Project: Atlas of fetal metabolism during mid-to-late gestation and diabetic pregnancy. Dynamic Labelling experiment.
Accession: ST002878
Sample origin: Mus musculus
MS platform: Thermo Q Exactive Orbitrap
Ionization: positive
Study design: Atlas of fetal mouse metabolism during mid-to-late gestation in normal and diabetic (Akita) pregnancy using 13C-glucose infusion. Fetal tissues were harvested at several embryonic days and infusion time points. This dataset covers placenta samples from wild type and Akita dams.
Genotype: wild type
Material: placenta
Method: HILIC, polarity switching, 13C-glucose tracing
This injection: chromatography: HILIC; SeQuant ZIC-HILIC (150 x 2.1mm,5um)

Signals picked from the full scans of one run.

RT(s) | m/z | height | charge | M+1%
403 | 152.0471 | 1.4e4 | - | -
403 | 228.1953 | 1.3e4 | - | -
403 | 260.1708 | 1.3e4 | - | -
403 | 115.0948 | 1.2e4 | - | -
403 | 117.0659 | 1.2e4 | - | -
403 | 498.7243 | 1.1e4 | - | -
403 | 143.0813 | 1.1e4 | - | -
403 | 81.0175 | 1.0e4 | - | -
403 | 143.1066 | 1.0e4 | - | -
403 | 332.1613 | 1.0e4 | - | -
403 | 171.1376 | 9.4e3 | - | -
403 | 284.8368 | 9.1e3 | - | -
403 | 170.1173 | 8.3e3 | - | -
403 | 154.0862 | 7.3e3 | - | -
403 | 169.0494 | 7.0e3 | - | -
403 | 247.0240 | 5.2e3 | - | -
406 | 87.0557 | 7.2e4 | - | -
406 | 171.0164 | 6.0e4 | - | -
406 | 338.1811 | 5.8e4 | - | -
406 | 246.9277 | 5.0e4 | - | -
406 | 116.0344 | 4.3e4 | - | -
406 | 249.0533 | 3.7e4 | - | -
406 | 210.9702 | 2.4e4 | - | -
406 | 230.9540 | 2.2e4 | - | -
406 | 118.0907 | 2.0e4 | - | -
406 | 112.1090 | 1.3e4 | - | -
406 | 136.0556 | 9.7e3 | - | -
406 | 169.0855 | 8.6e3 | - | -
406 | 80.9542 | 8.5e3 | - | -
406 | 125.0959 | 8.3e3 | - | -
406 | 213.1591 | 8.2e3 | - | -
406 | 137.0959 | 6.8e3 | - | -
409 | 244.9695 | 5.9e4 | - | -
409 | 261.1438 | 5.4e4 | - | -
409 | 167.0214 | 5.2e4 | - | -
409 | 131.0468 | 5.0e4 | - | -
409 | 114.0550 | 5.0e4 | - | -
409 | 686.0957 | 4.8e4 | - | -
409 | 85.0482 | 4.0e4 | - | -
409 | 434.0743 | 3.5e4 | - | -
409 | 212.1046 | 3.2e4 | - | -
409 | 262.9414 | 3.0e4 | - | -
409 | 151.0474 | 2.9e4 | - | -
409 | 252.1435 | 2.3e4 | - | -
409 | 461.1374 | 2.3e4 | - | -
409 | 112.0394 | 2.1e4 | - | -
409 | 250.0367 | 1.8e4 | - | -
409 | 114.8928 | 1.7e4 | - | -
409 | 360.8991 | 1.7e4 | - | -
409 | 85.0288 | 1.4e4 | - | -
409 | 378.7849 | 1.0e4 | - | -
409 | 140.9172 | 1.0e4 | - | -
409 | 222.1119 | 8.4e3 | - | -
409 | 119.0854 | 7.1e3 | - | -
409 | 420.7507 | 6.4e3 | - | -
409 | 400.7663 | 6.1e3 | - | -
409 | 113.0711 | 5.8e3 | - | -
412 | 542.0668 | 7.7e4 | - | -
412 | 288.0740 | 6.4e4 | - | -
412 | 348.0879 | 5.9e4 | - | -
412 | 212.0841 | 4.9e4 | - | -
412 | 386.0441 | 4.6e4 | - | -
412 | 524.0559 | 4.5e4 | - | -
412 | 93.0654 | 4.3e4 | - | -
412 | 174.0871 | 4.1e4 | - | -
412 | 73.7899 | 3.6e4 | - | -
412 | 428.0356 | 3.1e4 | - | -
412 | 219.1335 | 2.5e4 | - | -
412 | 724.0514 | 2.4e4 | - | -
412 | 215.0938 | 2.3e4 | - | -
412 | 338.8049 | 1.8e4 | - | -
412 | 168.0685 | 1.5e4 | - | -
412 | 230.2472 | 1.1e4 | - | -
415 | 180.8711 | 7.7e4 | - | -
415 | 316.7846 | 7.2e4 | - | -
415 | 92.0168 | 6.9e4 | - | -
415 | 147.0810 | 5.2e4 | - | -
415 | 234.8392 | 5.1e4 | - | -
415 | 185.9385 | 2.4e4 | - | -
415 | 401.2129 | 2.1e4 | - | -
415 | 219.0261 | 2.0e4 | - | -
415 | 514.6979 | 1.6e4 | - | -
415 | 436.7241 | 1.6e4 | - | -
415 | 255.0903 | 1.3e4 | - | -
415 | 121.0284 | 1.2e4 | - | -
418 | 276.8307 | 5.8e4 | - | -
418 | 370.7527 | 5.3e4 | - | -
418 | 300.8106 | 4.4e4 | - | -
418 | 354.7788 | 4.1e4 | - | -
418 | 414.7425 | 2.8e4 | - | -
418 | 398.7686 | 1.5e4 | - | -
421 | 361.0861 | 4.4e4 | - | -
421 | 231.1443 | 4.3e4 | - | -
421 | 400.0387 | 3.2e4 | - | -
421 | 376.7865 | 3.0e4 | - | -
421 | 372.7505 | 2.5e4 | - | -
424 | 262.1021 | 7.6e4 | - | -
424 | 473.1179 | 7.2e4 | - | -
424 | 301.9195 | 6.7e4 | - | -
424 | 283.1091 | 5.9e4 | - | -
424 | 132.0619 | 5.8e4 | - | -
424 | 86.0957 | 3.7e4 | - | -
427 | 87.0556 | 7.4e4 | - | -
427 | 232.9196 | 7.2e4 | - | -
427 | 72.0556 | 7.1e4 | - | -
427 | 98.9834 | 4.2e4 | - | -
427 | 225.1230 | 3.9e4 | - | -
427 | 118.0828 | 3.8e4 | - | -
427 | 71.0727 | 3.0e4 | - | -
427 | 74.0156 | 2.6e4 | - | -
427 | 98.9819 | 2.4e4 | - | -
430 | 487.1968 | 7.9e4 | - | -
430 | 214.9477 | 7.9e4 | - | -
430 | 136.0477 | 6.6e4 | - | -
430 | 152.0216 | 6.5e4 | - | -
430 | 351.0676 | 4.4e4 | - | -
430 | 284.8889 | 4.1e4 | - | -
430 | 249.1075 | 3.9e4 | - | -
430 | 433.9768 | 3.8e4 | - | -
430 | 192.0141 | 3.6e4 | - | -
430 | 186.1233 | 3.0e4 | - | -
430 | 245.9439 | 3.0e4 | - | -
433 | 290.0327 | 7.7e4 | - | -
433 | 156.0417 | 6.8e4 | - | -
433 | 231.0930 | 6.2e4 | - | -
433 | 164.9878 | 4.7e4 | - | -
433 | 130.1590 | 4.5e4 | - | -
433 | 459.1826 | 3.6e4 | - | -
433 | 178.8792 | 3.5e4 | - | -
433 | 218.8655 | 2.6e4 | - | -
436 | 224.0613 | 6.6e4 | - | -
436 | 210.8929 | 4.0e4 | - | -
436 | 471.1024 | 3.0e4 | - | -
436 | 228.0740 | 2.3e4 | - | -
439 | 189.1230 | 4.3e4 | - | -
439 | 421.1721 | 3.7e4 | - | -
439 | 181.9612 | 3.4e4 | - | -
443 | 138.9192 | 6.3e4 | - | -
443 | 184.0612 | 6.2e4 | - | -
443 | 231.9380 | 5.8e4 | - | -
443 | 74.0242 | 4.2e4 | - | -
443 | 330.1381 | 1.7e4 | - | -
443 | 160.0966 | 1.5e4 | - | -
443 | 113.1092 | 1.3e4 | - | -
443 | 149.0573 | 1.3e4 | - | -
443 | 157.0605 | 1.1e4 | - | -
443 | 274.0678 | 1.1e4 | - | -
443 | 237.9871 | 9.8e3 | - | -
445 | 198.0521 | 5.5e4 | - | -
445 | 433.1157 | 5.3e4 | - | -
445 | 86.0969 | 5.0e4 | - | -
445 | 100.1123 | 4.7e4 | - | -
445 | 238.0445 | 3.4e4 | - | -
445 | 395.1600 | 3.3e4 | - | -
445 | 246.1804 | 2.9e4 | - | -
445 | 276.0001 | 2.8e4 | - | -
445 | 171.0763 | 2.1e4 | - | -
445 | 425.0424 | 1.6e4 | - | -
445 | 288.0059 | 1.2e4 | - | -
445 | 345.1044 | 1.1e4 | - | -
448 | 350.9632 | 4.6e4 | - | -
448 | 315.9506 | 3.5e4 | - | -
448 | 461.1373 | 3.5e4 | 1 | 32
448 | 412.1117 | 3.3e4 | - | -
448 | 112.8958 | 3.0e4 | - | -
448 | 178.1224 | 2.9e4 | - | -
448 | 147.0893 | 2.8e4 | - | -
448 | 232.0400 | 2.5e4 | - | -
448 | 112.1161 | 2.1e4 | - | -
448 | 212.1030 | 2.0e4 | - | -
448 | 128.0818 | 1.9e4 | - | -
448 | 384.1137 | 1.8e4 | - | -
448 | 212.8511 | 1.3e4 | - | -
448 | 397.8960 | 1.2e4 | - | -
448 | 280.2627 | 1.1e4 | - | -
448 | 140.9173 | 9.3e3 | - | -
448 | 256.2627 | 8.9e3 | - | -
448 | 136.0755 | 8.3e3 | - | -
452 | 198.9224 | 7.7e4 | - | -
452 | 113.0000 | 7.0e4 | - | -
452 | 200.9113 | 6.5e4 | - | -
452 | 184.0843 | 6.4e4 | - | -
452 | 367.1381 | 4.7e4 | - | -
452 | 244.0104 | 4.5e4 | - | -
452 | 184.0870 | 3.5e4 | - | -
452 | 297.0338 | 2.2e4 | - | -
452 | 372.1404 | 1.8e4 | - | -
452 | 184.9374 | 1.4e4 | - | -
452 | 158.1173 | 1.4e4 | - | -
452 | 180.1013 | 5.6e3 | - | -
455 | 106.0865 | 3.6e4 | - | -
455 | 195.0425 | 2.6e4 | - | -
455 | 299.9766 | 2.2e4 | - | -
455 | 200.8934 | 1.9e4 | - | -
455 | 100.0218 | 1.8e4 | - | -
455 | 200.9204 | 1.4e4 | - | -
455 | 381.9219 | 1.1e4 | - | -
455 | 405.0937 | 1.1e4 | - | -
455 | 340.0186 | 1.0e4 | - | -
455 | 790.8788 | 7.8e3 | - | -
455 | 122.0601 | 7.5e3 | - | -
458 | 374.0948 | 4.0e4 | - | -
458 | 245.9780 | 2.0e4 | - | -
458 | 790.6469 | 1.7e4 | - | -
458 | 164.0914 | 1.3e4 | - | -
458 | 146.1649 | 1.2e4 | - | -
458 | 80.9542 | 8.6e3 | - | -
458 | 673.3477 | 7.3e3 | - | -
458 | 158.1650 | 5.3e3 | - | -
461 | 101.0600 | 4.8e4 | - | -
461 | 205.0816 | 3.1e4 | - | -
461 | 238.0915 | 2.5e4 | - | -
461 | 133.0606 | 2.4e4 | - | -
461 | 276.0473 | 1.8e4 | - | -
461 | 161.1283 | 1.6e4 | - | -
461 | 482.1961 | 1.3e4 | - | -
461 | 790.7250 | 1.3e4 | - | -
461 | 127.0865 | 6.3e3 | - | -
461 | 264.0894 | 6.0e3 | - | -
461 | 536.1635 | 5.6e3 | - | -
465 | 173.0207 | 7.4e4 | - | -
465 | 113.0711 | 5.5e4 | - | -
465 | 335.0628 | 2.6e4 | - | -
465 | 338.8051 | 2.0e4 | - | -
465 | 114.0551 | 1.7e4 | - | -
465 | 115.0867 | 1.6e4 | - | -
465 | 140.0105 | 1.6e4 | - | -
465 | 248.9320 | 1.6e4 | - | -
465 | 241.0307 | 1.5e4 | - | -
465 | 195.0024 | 1.2e4 | - | -
465 | 210.9768 | 1.1e4 | - | -
465 | 232.9583 | 9.0e3 | - | -
465 | 856.4505 | 6.7e3 | - | -
468 | 205.9994 | 6.6e4 | - | -
468 | 560.0773 | 5.9e4 | 1 | 17
468 | 175.1076 | 3.9e4 | - | -
468 | 135.0222 | 2.2e4 | - | -
468 | 190.0254 | 2.0e4 | - | -
468 | 116.1435 | 2.0e4 | - | -
468 | 141.1132 | 1.9e4 | - | -
468 | 170.0392 | 1.8e4 | - | -
468 | 255.0639 | 1.5e4 | - | -
468 | 243.9551 | 1.3e4 | - | -
468 | 198.0843 | 1.2e4 | - | -
468 | 546.2010 | 1.1e4 | - | -
468 | 790.5704 | 1.0e4 | - | -
468 | 187.1073 | 5.8e3 | - | -
468 | 340.8029 | 5.7e3 | - | -
468 | 382.7949 | 5.4e3 | - | -
471 | 203.1135 | 6.9e4 | - | -
471 | 527.0689 | 6.1e4 | - | -
471 | 511.0950 | 3.9e4 | - | -
471 | 378.0701 | 2.8e4 | - | -
471 | 264.0388 | 2.7e4 | - | -
471 | 282.1176 | 2.2e4 | - | -
471 | 191.0659 | 2.0e4 | - | -
471 | 112.1082 | 2.0e4 | - | -
471 | 549.0506 | 1.5e4 | - | -
471 | 565.0241 | 1.4e4 | - | -
471 | 420.7505 | 1.1e4 | - | -
471 | 228.0060 | 9.8e3 | - | -
471 | 260.0522 | 9.4e3 | - | -
471 | 130.1226 | 6.4e3 | - | -
471 | 249.0629 | 4.3e3 | - | -
471 | 245.1490 | 4.2e3 | - | -
475 | 76.0398 | 6.5e4 | - | -
475 | 362.9978 | 3.5e4 | - | -
475 | 100.0508 | 3.2e4 | - | -
475 | 278.1240 | 2.9e4 | - | -
475 | 213.0153 | 2.1e4 | - | -
475 | 189.0978 | 2.0e4 | - | -
475 | 156.0167 | 1.9e4 | - | -
475 | 218.1496 | 1.8e4 | - | -
475 | 284.0522 | 1.6e4 | - | -
475 | 73.0402 | 1.6e4 | - | -
475 | 404.7764 | 7.7e3 | - | -
478 | 97.0288 | 6.4e4 | - | -
478 | 249.9985 | 4.4e4 | - | -
478 | 457.1671 | 4.4e4 | - | -
478 | 216.0139 | 4.2e4 | - | -
478 | 231.9877 | 3.5e4 | - | -
478 | 229.0875 | 3.2e4 | - | -
478 | 347.0240 | 2.2e4 | - | -
478 | 136.0479 | 1.6e4 | - | -
478 | 253.9698 | 1.5e4 | - | -
478 | 322.8312 | 1.4e4 | - | -
478 | 213.0395 | 8.6e3 | - | -
478 | 384.9796 | 7.9e3 | - | -
478 | 124.0393 | 6.8e3 | - | -
478 | 96.0892 | 6.4e3 | - | -
478 | 374.1200 | 6.1e3 | - | -
478 | 107.0858 | 5.3e3 | - | -
481 | 668.0243 | 3.8e4 | - | -
481 | 246.1555 | 3.2e4 | - | -
481 | 683.9982 | 2.1e4 | - | -
481 | 266.8649 | 2.0e4 | - | -
481 | 112.1082 | 1.9e4 | - | -
481 | 234.0245 | 1.5e4 | - | -
481 | 146.9253 | 1.3e4 | - | -
481 | 246.0790 | 9.9e3 | - | -
481 | 96.0447 | 5.2e3 | - | -
485 | 144.0653 | 5.1e4 | - | -
485 | 160.9667 | 5.0e4 | - | -
485 | 405.0082 | 4.4e4 | - | -
485 | 168.0653 | 3.6e4 | - | -
485 | 239.0311 | 3.4e4 | - | -
485 | 152.0218 | 2.5e4 | - | -
485 | 279.9119 | 2.1e4 | - | -
485 | 652.0508 | 1.9e4 | - | -
485 | 235.0916 | 1.6e4 | - | -
485 | 123.0440 | 1.5e4 | - | -
485 | 637.1345 | 1.4e4 | - | -
485 | 283.2818 | 1.1e4 | - | -
485 | 122.0964 | 1.1e4 | - | -
485 | 127.0389 | 1.0e4 | - | -
485 | 422.0347 | 1.0e4 | - | -
485 | 257.0414 | 1.0e4 | - | -
485 | 426.9894 | 8.2e3 | - | -
485 | 306.0475 | 5.8e3 | - | -
488 | 217.9376 | 6.5e4 | - | -
488 | 164.0736 | 5.8e4 | - | -
488 | 223.9455 | 5.5e4 | - | -
488 | 325.1120 | 5.4e4 | - | -
488 | 584.1568 | 4.7e4 | 1 | 28
488 | 239.9194 | 3.8e4 | - | -
488 | 172.0714 | 2.7e4 | - | -
488 | 245.0416 | 2.3e4 | - | -
488 | 112.1169 | 2.2e4 | - | -
488 | 182.0573 | 2.1e4 | - | -
488 | 145.0493 | 2.0e4 | - | -
488 | 284.1712 | 1.8e4 | - | -
488 | 771.0881 | 1.8e4 | - | -
488 | 156.8851 | 1.6e4 | - | -
488 | 126.0549 | 1.4e4 | - | -
488 | 277.0942 | 1.4e4 | - | -
488 | 163.0600 | 1.4e4 | - | -
488 | 221.0764 | 1.3e4 | - | -
488 | 254.0441 | 1.2e4 | - | -
488 | 262.1025 | 1.1e4 | - | -
488 | 342.1387 | 9.4e3 | - | -
488 | 248.1598 | 7.4e3 | - | -
492 | 365.1043 | 6.1e4 | 1 | 12
492 | 749.1057 | 4.2e4 | - | -
492 | 207.9718 | 2.6e4 | - | -
492 | 276.1658 | 2.6e4 | - | -
492 | 140.9112 | 2.1e4 | - | -
492 | 231.0260 | 2.1e4 | - | -
492 | 380.9381 | 1.7e4 | - | -
492 | 133.0494 | 1.1e4 | - | -
492 | 546.0269 | 1.1e4 | - | -
492 | 85.0288 | 1.0e4 | - | -
492 | 264.0892 | 9.3e3 | - | -
492 | 115.0390 | 8.7e3 | - | -
492 | 203.9619 | 8.6e3 | - | -
492 | 386.9459 | 8.2e3 | - | -
492 | 139.0500 | 7.6e3 | - | -
492 | 212.0616 | 7.3e3 | - | -
492 | 113.1187 | 6.9e3 | - | -
492 | 272.0886 | 6.8e3 | - | -
492 | 225.1229 | 4.5e3 | - | -
492 | 156.1381 | 4.2e3 | - | -
495 | 465.9912 | 5.3e4 | - | -
495 | 298.0960 | 5.2e4 | - | -
495 | 130.1589 | 5.1e4 | - | -
495 | 798.8634 | 3.9e4 | - | -
495 | 205.0347 | 3.9e4 | - | -
495 | 342.9823 | 3.5e4 | - | -
495 | 161.9924 | 3.0e4 | - | -
495 | 321.0004 | 2.9e4 | - | -
495 | 348.9903 | 2.8e4 | - | -
495 | 732.3759 | 2.8e4 | - | -
495 | 364.9642 | 2.8e4 | - | -
495 | 424.0634 | 2.7e4 | - | -
495 | 732.2918 | 2.6e4 | 3 | 75
495 | 810.4131 | 2.3e4 | - | -
495 | 732.4581 | 2.1e4 | - | -
495 | 181.9800 | 1.9e4 | - | -
495 | 568.1831 | 1.8e4 | - | -
495 | 484.0008 | 1.0e4 | - | -
495 | 223.0739 | 1.0e4 | - | -
495 | 375.0949 | 9.3e3 | - | -
495 | 487.9730 | 8.7e3 | - | -
495 | 676.2685 | 8.3e3 | - | -
495 | 215.1023 | 8.1e3 | - | -
495 | 167.9795 | 8.0e3 | - | -
495 | 139.1228 | 8.0e3 | - | -
495 | 628.9915 | 6.6e3 | - | -
495 | 114.1278 | 6.3e3 | - | -
498 | 327.0082 | 6.9e4 | - | -
498 | 212.1053 | 6.0e4 | - | -
498 | 95.0859 | 4.7e4 | - | -
498 | 798.9546 | 4.7e4 | - | -
498 | 353.1131 | 4.5e4 | - | -
498 | 148.0714 | 3.9e4 | - | -
498 | 799.2278 | 3.3e4 | - | -
498 | 798.7727 | 3.3e4 | - | -
498 | 446.0450 | 2.7e4 | - | -
498 | 468.0271 | 2.4e4 | - | -
498 | 591.0362 | 2.3e4 | - | -
498 | 799.1376 | 2.3e4 | - | -
